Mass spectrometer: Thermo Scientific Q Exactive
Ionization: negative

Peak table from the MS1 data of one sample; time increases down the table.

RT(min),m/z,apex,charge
17.50,633.536,3.3e5,-
17.50,846.532,3.1e5,-
17.51,616.497,1.5e6,-
17.51,751.483,6.7e5,-
17.51,650.987,5.0e5,-
17.51,605.017,4.8e5,-
17.51,755.976,4.8e5,-
17.51,777.010,4.4e5,-
17.51,561.976,4.4e5,-
17.51,493.995,1.0e6,-
17.51,905.012,3.9e5,-
17.51,534.995,3.0e5,-
17.52,563.013,1.3e6,-
17.52,222.893,9.1e5,-
17.52,873.986,7.0e5,-
17.52,833.485,5.0e5,-
17.52,783.996,4.2e5,-
17.52,792.984,3.5e5,-
17.52,906.998,3.3e5,-
17.52,893.952,3.2e5,-
17.52,662.010,3.1e5,-
17.52,714.473,3.0e5,-
17.52,606.941,1.7e5,-
17.52,885.966,3.7e5,-
17.52,156.928,2.3e5,-
17.53,962.049,7.1e5,-
17.53,852.952,5.2e5,-
17.53,781.004,4.5e5,-
17.53,265.075,3.1e5,-
17.53,718.048,2.9e5,-
17.53,263.148,2.0e5,-
17.53,717.966,7.6e5,-
17.53,874.486,5.9e5,-
17.53,795.975,4.5e5,-
17.53,919.984,3.6e5,-
17.53,877.978,3.3e5,-
17.53,944.508,3.2e5,-
17.53,226.028,3.2e5,-
17.53,823.012,3.1e5,-
17.53,469.420,2.1e5,-
17.53,838.983,2.1e5,-
17.54,223.149,9.7e5,-
17.54,336.971,5.5e5,-
17.54,521.970,3.1e5,-
17.54,386.785,1.4e6,-
17.54,468.707,6.5e5,-
17.54,73.029,4.6e5,-
17.54,550.622,3.5e5,-
17.54,956.489,3.2e5,-
17.54,865.998,2.9e5,-
17.54,721.959,1.7e5,-
17.55,928.033,2.6e5,-
17.55,262.877,2.6e5,-
17.55,340.990,2.5e5,-
17.55,955.988,6.2e5,-
17.55,603.974,5.3e5,-
17.55,774.976,4.5e5,-
17.55,915.487,4.5e5,-
17.55,911.494,4.0e5,2
17.55,647.973,3.2e5,-
17.55,973.530,2.9e5,-
17.56,742.993,3.7e5,-
17.56,183.014,2.6e5,-
17.56,969.036,1.7e5,-
17.56,903.509,6.0e5,-
17.56,940.014,6.0e5,-
17.56,769.023,4.7e5,-
17.56,537.017,3.2e5,-
17.56,307.998,3.1e5,-
17.57,304.820,9.5e5,-
17.57,386.736,5.6e5,-
17.57,653.505,4.9e5,-
17.57,703.013,4.7e5,-
17.57,594.962,3.9e5,-
17.57,362.982,3.8e5,-
17.57,874.991,3.0e5,-
17.57,139.730,2.6e5,-
17.57,142.321,2.4e5,-
17.57,805.029,5.8e5,2
17.57,776.510,5.8e5,-
17.57,799.047,5.7e5,-
17.57,951.994,5.5e5,1
17.57,545.973,5.4e5,-
17.57,659.002,4.5e5,-
17.57,166.984,3.5e5,-
17.57,210.000,3.4e5,-
17.58,141.146,9.6e5,-
17.58,869.990,7.6e5,-
17.58,920.546,5.6e5,-
17.58,644.975,5.5e5,-
17.58,783.995,5.1e5,-
17.58,715.540,4.6e5,-
17.58,934.955,3.7e5,-
17.58,701.992,3.2e5,-
17.58,636.043,3.0e5,-
17.58,529.986,1.7e5,-
17.58,583.483,5.5e5,-
17.58,897.499,3.9e5,-
17.58,180.038,2.3e5,-
17.59,899.513,5.6e5,-
17.59,631.969,4.1e5,-
17.59,155.033,3.9e5,-
17.59,469.420,1.7e5,-
17.59,694.005,1.3e6,-
17.59,223.148,9.4e5,-
17.59,305.230,7.9e5,-
17.59,817.511,5.5e5,-
17.59,674.539,5.3e5,-
17.59,841.472,4.1e5,-
17.59,673.029,4.1e5,-
17.59,963.974,4.1e5,-
17.59,562.972,3.8e5,-
17.59,927.975,3.0e5,-
17.59,639.957,2.9e5,-
17.59,546.475,2.9e5,-
17.59,981.015,2.9e5,-
17.59,928.534,2.4e5,-
17.59,501.980,2.3e5,-
17.60,686.519,1.2e6,-
17.60,764.027,6.8e5,-
17.60,887.031,5.6e5,-
17.60,509.988,4.9e5,-
17.60,944.508,4.0e5,-
17.60,676.994,2.8e5,-
17.60,526.989,2.7e5,-
17.60,985.510,2.7e5,-
17.60,862.506,7.5e5,-
17.60,922.972,5.9e5,-
17.60,920.046,5.0e5,-
17.60,851.025,3.3e5,-
17.60,956.488,3.3e5,-
17.60,677.467,2.7e5,-
17.60,849.984,2.6e5,-
17.60,839.045,2.4e5,-
17.61,141.967,5.6e5,-
17.61,747.989,3.7e5,-
17.61,967.967,3.4e5,-
17.61,756.981,3.1e5,-
17.61,604.475,1.7e5,-
17.61,844.964,9.1e5,1
17.61,792.483,6.0e5,-
17.61,646.019,5.2e5,-
17.61,522.012,4.9e5,-
17.61,900.015,3.7e5,-
17.61,810.025,3.5e5,-
17.61,904.984,2.3e5,-
17.61,612.503,1.7e5,-
17.61,744.015,1.7e5,-
17.62,944.008,9.8e5,2
17.62,628.477,3.7e5,-
17.62,283.961,2.5e5,-
17.62,387.270,1.5e6,1
17.62,674.038,1.4e6,-
17.62,862.004,1.3e6,-
17.62,756.040,1.2e6,2
17.62,471.009,1.1e6,-
17.62,891.024,8.5e5,2
17.62,814.018,5.4e5,-
17.62,663.000,3.4e5,-
17.62,654.003,3.1e5,-
17.62,468.640,2.8e5,-
17.62,992.996,1.8e5,-
17.62,674.949,1.7e5,-
17.63,768.522,1.2e6,-
17.63,610.970,1.1e6,-
17.63,222.892,1.0e6,-
17.63,809.524,9.5e5,-
17.63,787.989,9.4e5,2
17.63,304.819,9.4e5,-
17.63,858.011,9.4e5,2
17.63,838.043,7.0e5,2
17.63,635.992,5.6e5,-
17.63,386.734,5.2e5,-
17.63,879.546,4.9e5,-
17.63,785.015,4.0e5,-
17.63,952.493,3.4e5,-
17.63,850.024,1.4e6,-
17.63,657.498,1.3e6,-
17.63,932.026,9.0e5,2
17.63,621.008,3.5e5,-
17.63,139.731,3.1e5,-
17.63,595.492,2.6e5,-
17.64,739.502,1.2e6,-
17.64,780.503,1.0e6,-
17.64,914.986,6.0e5,-
17.64,563.515,5.8e5,-
17.64,887.533,3.7e5,-
17.64,129.056,3.5e5,-
17.64,554.040,3.2e5,-
17.64,587.476,3.2e5,-
17.64,292.003,3.0e5,-
17.64,554.491,3.0e5,-
17.64,684.980,1.7e5,-
17.64,804.986,1.7e5,-
17.64,645.518,1.2e6,-
17.64,308.031,5.2e5,-
17.64,805.529,4.7e5,-
17.64,928.034,4.6e5,-
17.64,551.448,4.3e5,-
17.64,800.471,3.9e5,-
